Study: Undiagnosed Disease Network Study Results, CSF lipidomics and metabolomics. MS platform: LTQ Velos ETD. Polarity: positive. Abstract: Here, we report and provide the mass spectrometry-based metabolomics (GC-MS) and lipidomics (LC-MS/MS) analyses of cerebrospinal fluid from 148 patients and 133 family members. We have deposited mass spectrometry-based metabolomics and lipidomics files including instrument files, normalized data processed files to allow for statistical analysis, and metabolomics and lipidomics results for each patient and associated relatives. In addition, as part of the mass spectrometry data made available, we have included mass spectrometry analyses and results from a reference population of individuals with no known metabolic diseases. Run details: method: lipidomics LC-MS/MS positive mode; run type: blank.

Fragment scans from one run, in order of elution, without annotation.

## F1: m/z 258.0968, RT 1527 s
59.0701	5
96.1276	5
101.0820	21
116.9818	6
140.0065	7
152.1461	10
156.1655	9
158.1252	9
160.1989	4
171.1936	16
179.1293	3
184.2079	8
186.1682	7
195.1428	4
198.1978	4
199.1026	13
199.8635	3
202.0425	5
212.0231	40
213.0942	6
214.2514	5
216.0076	36
216.9955	12
223.1645	37
228.0905	9
230.2726	14
239.2587	27
240.1819	85
241.1759	100
249.2364	16

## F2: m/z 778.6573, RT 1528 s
731.5674	6
743.5397	100
760.7526	14
761.5753	24
763.0076	3

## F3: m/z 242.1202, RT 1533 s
97.0915	3
124.1463	6
130.1487	7
142.1689	3
154.0652	7
165.1640	12
171.1539	3
182.1716	100
183.1480	31
198.2390	8
200.1624	32
207.0239	13
209.2103	3
214.1131	28
224.2416	30
225.1864	9

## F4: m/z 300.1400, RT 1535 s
83.0617	12
106.0914	8
116.9102	11
204.2264	9
206.2621	7
246.3050	29
254.2680	23
282.1995	66
283.2043	100
291.1879	14

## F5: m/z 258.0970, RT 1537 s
57.9631	4
71.0904	5
96.0423	3
106.1043	12
109.8818	7
117.1484	6
124.1018	8
128.9641	10
132.1493	5
145.1817	4
167.0367	6
168.1279	16
171.1831	11
181.1865	7
182.0214	3
184.2011	6
185.9362	2
190.8568	8
196.2187	6
197.1779	9
198.1066	19
200.2263	10
201.1602	22
202.2415	15
208.1313	2
213.2552	3
217.1320	4
223.1730	23
230.2605	13
237.1229	4
239.2308	35
240.1561	100
241.1707	97
243.1705	10

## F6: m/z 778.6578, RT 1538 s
731.5143	6
743.5186	100
760.6232	14
761.5276	26
762.5233	3

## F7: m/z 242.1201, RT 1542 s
81.0747	3
101.0916	3
106.0115	2
123.1512	3
130.1247	11
141.0884	4
163.1636	3
165.0711	6
178.2289	7
182.0472	100
183.0464	40
194.1834	4
196.1324	33
197.0646	9
199.1909	11
200.2089	27
207.2294	3
224.1564	24
225.2322	14

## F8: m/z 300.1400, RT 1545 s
130.1090	13
168.1094	31
169.0915	10
177.2226	23
184.1223	22
207.9860	16
225.1876	14
228.2701	11
241.9919	8
245.1884	35
264.3089	11
272.3006	12
283.2169	100
283.9370	13

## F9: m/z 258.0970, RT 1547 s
89.0733	9
96.9807	6
108.9510	34
118.0625	9
123.1652	19
126.1181	3
132.9582	16
155.0387	14
160.1372	5
172.1974	8
173.0915	6
180.1290	18
182.0610	11
183.1423	42
184.1338	9
185.9530	15
190.0259	35
197.0724	9
198.1580	27
198.9203	10
215.9782	23
225.9070	4
228.1355	21
230.2137	10
239.2911	11
240.1805	96
241.2767	100

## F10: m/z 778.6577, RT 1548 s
731.4974	6
743.5632	100
744.1942	2
760.6453	15
761.5670	29

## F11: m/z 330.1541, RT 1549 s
73.0969	11
96.9156	7
130.1391	7
137.1391	4
143.0935	5
144.1495	5
145.1509	32
159.2028	6
166.1117	4
169.2145	4
186.0608	81
198.1464	5
207.1039	37
213.1535	5
215.1739	8
220.2060	5
229.1946	4
237.2021	10
238.2974	15
253.1158	5
254.2413	8
256.2693	15
258.1803	17
259.0304	7
262.0721	13
270.2011	100
271.9063	11
273.0251	5
284.1030	4
293.0762	7
294.1522	4
295.1594	5
302.2698	7
311.2449	43
312.1532	59
313.1452	26

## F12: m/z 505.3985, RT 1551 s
186.0982	5
225.0780	4
252.9952	100
253.9152	9
267.0248	10
269.0745	11
271.1090	3
280.9712	3
319.2680	4
321.0925	4
379.3257	5
383.3839	9
384.4126	4
386.2548	4
389.1195	7
410.4419	4
416.8908	6
433.9593	5
437.4138	3
444.2922	6
445.2776	10
446.1940	6
447.1366	16
448.2226	7
449.2238	10
459.5182	4
462.7328	6
469.3340	14
470.5010	5
476.7222	8
487.4077	30
488.3165	19
491.4966	4
496.7689	25
497.3932	34
499.1729	6

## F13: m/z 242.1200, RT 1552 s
106.1040	7
142.1206	4
143.1795	2
156.1324	8
165.1066	13
181.2221	4
182.0836	100
183.1155	20
186.1874	4
196.0551	6
200.1068	23
223.1688	4
224.2123	23
225.2616	4

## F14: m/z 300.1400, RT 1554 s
115.0283	8
168.1868	19
171.1189	12
207.2100	14
210.1613	23
239.8464	18
244.1178	25
245.1765	40
282.1685	100
283.1552	84
285.2636	22

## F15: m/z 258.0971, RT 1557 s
81.0636	5
109.1447	20
119.0175	7
129.0248	3
133.0586	4
139.1414	3
142.1170	4
153.0366	3
164.1881	3
165.1706	4
168.0745	7
173.0334	6
180.0378	3
181.1502	3
190.1482	10
198.1219	54
200.2333	24
221.1032	3
222.9893	4
225.0880	8
230.1031	8
240.1000	100
241.1962	54

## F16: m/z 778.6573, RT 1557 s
731.5923	5
743.5664	100
760.6492	11
761.5696	27
762.7223	3

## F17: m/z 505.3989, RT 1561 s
123.1357	4
223.0603	4
252.9535	100
254.0548	6
266.9840	14
269.0013	19
302.0925	4
313.3330	4
321.0979	5
323.1178	6
355.0785	3
356.2701	3
363.2419	4
383.1443	6
387.1553	6
388.0820	4
389.1128	5
393.2878	3
419.1964	3
437.2177	7
438.1283	5
445.1630	14
447.1356	18
448.3007	6
451.1011	4
461.2976	5
463.2126	4
469.0964	4
470.0999	4
471.1309	8
475.3830	4
487.4126	38
488.3255	13
489.1570	5
496.2746	12
497.0145	44

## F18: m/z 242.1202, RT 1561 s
80.9071	5
107.0643	9
114.1196	10
121.0834	3
135.0873	5
140.1489	6
152.0927	6
154.1835	2
165.0524	24
182.0204	100
183.0220	49
196.1327	28
200.1324	24
206.1549	10
207.0752	12
209.7718	11
224.2127	38
225.2380	16

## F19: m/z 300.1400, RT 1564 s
106.0753	9
206.9237	8
216.2468	6
231.2911	5
244.2135	10
254.2755	3
254.9522	6
265.2569	4
266.2613	5
268.2762	6
282.2386	100
283.1985	80

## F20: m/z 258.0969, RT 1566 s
90.0248	28
95.1031	5
103.0424	17
117.1320	11
130.8661	16
143.1319	10
146.1088	13
156.1306	14
159.9399	7
161.0540	7
162.1306	9
164.1259	27
166.1652	5
166.9953	3
167.9496	19
173.1211	8
183.1664	62
197.9347	73
199.2021	5
200.1432	8
201.1882	16
227.9340	9
230.1101	30
238.9897	37
239.9786	100
241.2099	73

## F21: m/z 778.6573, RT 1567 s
507.4265	3
731.5551	5
743.4968	100
760.6334	12
761.5676	25

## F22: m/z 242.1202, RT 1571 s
71.0011	2
106.0903	4
110.0047	3
144.0409	4
164.1354	9
168.0912	16
181.1494	2
182.0883	100
183.1432	33
194.7806	6
196.1551	25
198.1167	5
200.1197	39
201.0643	2
212.1152	5
215.0972	2
224.2107	42

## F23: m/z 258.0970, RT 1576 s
58.8912	11
86.0027	3
90.1210	20
95.0770	14
120.9724	11
123.0763	11
147.0532	4
155.0760	3
167.1145	7
169.0945	2
170.0447	4
172.1542	4
172.9390	3
183.2310	7
184.0670	13
186.1526	5
198.2048	50
198.9463	5
200.0424	8
200.7651	5
212.1391	3
214.0556	5
215.1652	12
216.8398	8
223.1681	4
229.1161	3
240.1944	100
241.1612	82
248.3070	23

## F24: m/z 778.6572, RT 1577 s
507.3718	4
731.6080	6
742.7682	7
743.6089	100
760.7053	16
761.6014	29

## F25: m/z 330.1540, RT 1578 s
73.0950	5
83.0811	5
125.1115	4
130.1477	9
148.1389	7
170.0800	3
171.1289	9
185.1511	3
186.0928	80
207.0952	41
211.1539	4
219.1743	11
227.2365	7
228.9745	8
233.1113	4
237.2130	11
238.1569	14
240.1618	4
248.0326	4
254.0264	6
255.2378	9
258.0088	30
261.9620	21
268.2560	59
270.2119	100
271.0546	4
277.1880	4
281.0919	6
288.1451	8
293.2330	4
294.2534	9
301.3463	4
311.2423	52
312.1768	99
313.1146	33
316.1034	7

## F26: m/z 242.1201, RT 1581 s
56.9378	3
156.1382	9
165.1733	9
179.1045	3
182.1239	100
183.1682	35
185.1365	3
198.1797	2
200.1661	16
214.0998	3
224.1727	44
225.1945	24

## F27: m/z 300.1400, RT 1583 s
66.9904	6
136.9788	10
240.0385	3
242.2215	11
246.1895	29
254.1931	15
257.1246	10
259.1724	6
264.1263	12
268.0431	21
281.0970	13
282.2900	85
283.3413	100

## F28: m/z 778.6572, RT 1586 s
507.4044	4
731.6895	5
743.6255	100
760.8176	17
761.6256	23
762.3580	2

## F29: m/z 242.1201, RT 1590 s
106.0346	9
107.9560	5
118.1414	2
122.0139	2
154.1564	4
156.1701	12
165.2093	9
169.0605	4
181.1426	13
182.1413	100
183.1971	27
189.0769	4
195.2028	7
196.1359	29
197.9111	5
199.2530	3
200.1002	24
205.1871	6
214.2080	10
224.0267	37
225.2560	20
226.7816	5

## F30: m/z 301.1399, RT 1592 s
122.0117	5
136.9834	4
171.0831	12
185.0374	7
186.0942	3
188.9488	15
207.9930	4
211.0592	3
227.1561	5
233.8155	7
240.2879	100
259.2921	3
265.0995	4
283.1628	15
284.2179	10

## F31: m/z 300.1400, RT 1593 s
143.1798	9
167.9315	12
188.1196	18
208.2584	34
210.1779	13
227.2135	30
231.0793	25
236.1859	18
240.1270	52
242.1599	11
245.2546	25
265.1439	12
272.1983	26
283.2971	100

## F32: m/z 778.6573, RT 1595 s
731.5892	5
743.5485	100
760.7203	14
761.5920	23
762.4310	2

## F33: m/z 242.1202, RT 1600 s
106.0985	5
123.1496	8
127.1573	3
128.0120	2
139.1617	5
141.0810	2
165.1141	7
170.0534	4
182.0945	100
183.1154	29
184.1550	13
184.9701	3
186.1216	3
196.1837	16
198.1412	4
199.0549	5
200.1564	35
207.2415	6
214.1620	9
224.1454	36
225.1223	21

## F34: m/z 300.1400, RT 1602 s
95.1336	4
137.1526	5
155.0874	2
196.1811	3
202.1788	3
223.0520	20
240.1621	4
242.2391	3
254.1730	7
272.2919	6
282.2356	57
283.1625	13
300.1422	100

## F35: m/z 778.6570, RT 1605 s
731.5170	5
742.9716	12
743.6161	100
760.7048	18
761.5825	25

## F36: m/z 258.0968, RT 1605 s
71.8995	3
90.0989	41
106.0793	4
108.9740	5
111.0378	15
118.1054	11
122.0929	4
128.0892	4
139.0815	20
143.9392	16
150.1877	4
152.2011	15
155.0834	3
159.1559	3
168.1398	19
170.0228	31
171.0642	12
182.1380	12
183.1295	23
184.2053	11
184.9622	11
194.0857	3
197.1052	14
197.8888	61
200.0521	26
202.2413	16
213.2054	12
214.0626	8
216.1046	9
217.0244	10
218.1161	4
222.1980	12
223.2129	18
239.1176	38
240.0354	84
241.0960	100

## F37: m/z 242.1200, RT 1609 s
147.9326	3
154.0614	9
155.1914	5
156.0561	25
159.1155	4
165.2022	14
170.2018	5
182.1155	100
183.1489	38
196.1655	19
200.1868	29
206.1374	5
214.1666	12
225.1939	24

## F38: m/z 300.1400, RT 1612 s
113.0336	21
119.0580	11
139.9352	12
147.0739	7
163.1857	19
187.2256	8
200.1145	9
207.2650	53
240.1855	88
258.8522	19
263.8770	11
265.2716	19
281.9826	62
283.2380	100

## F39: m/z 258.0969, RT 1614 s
89.0367	9
90.1064	8
102.9884	3
109.0415	2
115.0834	8
118.0950	3
131.1322	2
140.0332	7
143.0999	4
146.0972	5
156.0412	7
168.1182	2
171.0483	9
177.1836	3
183.0785	14
184.1355	13
185.2404	5
186.1400	10
190.1575	4
198.1029	35
199.1539	12
200.0439	6
204.2616	2
210.1919	8
211.1626	3
212.1347	3
213.0282	4
213.9252	18
215.1476	9
221.0502	3
225.0631	4
229.1304	9
238.1580	8
239.2484	12
240.1241	100
241.1169	29

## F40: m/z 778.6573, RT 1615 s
731.5933	6
743.5143	100
760.6023	10
761.5259	29
762.6764	3
